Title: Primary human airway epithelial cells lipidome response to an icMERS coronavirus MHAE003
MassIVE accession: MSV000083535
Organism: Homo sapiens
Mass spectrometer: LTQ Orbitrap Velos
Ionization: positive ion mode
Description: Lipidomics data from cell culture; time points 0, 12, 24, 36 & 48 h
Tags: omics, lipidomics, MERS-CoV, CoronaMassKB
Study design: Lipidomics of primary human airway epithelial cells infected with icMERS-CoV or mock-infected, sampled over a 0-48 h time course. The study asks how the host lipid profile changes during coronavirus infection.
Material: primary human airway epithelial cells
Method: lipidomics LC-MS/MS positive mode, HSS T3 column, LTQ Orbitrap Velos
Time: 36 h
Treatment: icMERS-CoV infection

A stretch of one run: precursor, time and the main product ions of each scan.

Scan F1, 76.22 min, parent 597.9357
# m/z (Th);Height
513.409;0.330
522.720;0.104
537.460;0.288
538.756;0.433
540.128;0.366
552.607;0.181
553.480;0.114
556.548;0.163
561.677;0.169
562.638;0.307
564.671;0.111
579.701;1.000
580.627;0.898
581.712;0.862

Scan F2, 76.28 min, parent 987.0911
# m/z (Th);Height
901.563;0.050
927.126;0.077
952.326;0.078
969.045;0.333
970.291;1.000

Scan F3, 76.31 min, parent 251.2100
# m/z (Th);Height
108.085;0.051
124.154;1.000
132.037;0.113
151.141;0.130
169.207;0.124
175.084;0.160
176.167;0.075
191.152;0.885
192.138;0.185
195.029;0.214
207.252;0.177
210.207;0.082
235.257;0.052

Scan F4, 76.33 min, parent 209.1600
# m/z (Th);Height
149.038;0.582
149.967;0.096
167.117;0.414
189.901;0.063
191.184;1.000

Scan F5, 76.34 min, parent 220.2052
# m/z (Th);Height
94.087;0.063
97.136;0.080
107.112;0.050
110.151;0.078
122.145;0.155
152.117;0.129
154.057;0.058
156.988;0.066
158.194;0.134
161.194;0.645
192.219;0.187
201.162;0.060
203.208;1.000
217.997;0.115

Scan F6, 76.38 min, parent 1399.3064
# m/z (Th);Height
627.908;0.144
668.833;0.103
727.765;0.112
886.020;0.170
893.214;0.113
994.483;0.102
1079.535;0.125
1147.269;0.117
1159.556;0.109
1173.650;0.101
1342.897;0.188
1356.797;0.106
1382.533;0.342
1383.785;1.000

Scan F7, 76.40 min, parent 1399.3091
# m/z (Th);Height
449.671;0.077
545.752;0.098
573.861;0.070
625.842;0.081
679.903;0.072
810.159;0.098
886.247;0.106
1090.299;0.086
1147.204;0.153
1226.404;0.136
1309.941;0.107
1342.860;0.092
1381.049;0.082
1382.660;1.000

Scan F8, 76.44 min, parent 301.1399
# m/z (Th);Height
140.186;0.085
175.079;0.083
182.985;0.127
186.222;0.163
200.887;0.129
204.252;0.079
236.108;0.093
241.276;0.326
242.091;0.203
243.230;0.220
245.170;0.087
247.114;0.180
258.236;0.190
283.303;1.000

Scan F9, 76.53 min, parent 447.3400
# m/z (Th);Height
141.126;0.666
141.993;0.044
149.038;0.051
289.246;1.000
306.697;0.046
330.298;0.045
387.236;0.234
388.253;0.071
389.418;0.166
403.381;0.054
429.440;0.579
430.441;0.117
431.371;0.390

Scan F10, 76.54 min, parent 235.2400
# m/z (Th);Height
136.177;0.140
138.113;0.770
174.014;0.086
175.151;0.210
178.152;1.000
179.011;0.077
193.091;0.409
199.196;0.041

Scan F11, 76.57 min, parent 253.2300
# m/z (Th);Height
138.179;0.440
181.232;1.000
182.110;0.041
196.233;0.679
196.949;0.070
211.183;0.126
235.294;0.983

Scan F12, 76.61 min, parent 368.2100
# m/z (Th);Height
133.122;0.049
139.125;0.044
159.827;0.049
180.096;0.042
241.865;0.047
252.246;0.067
264.327;0.060
296.705;0.058
309.385;0.117
310.361;0.269
326.404;0.138
331.926;0.044
338.684;0.049
350.430;1.000
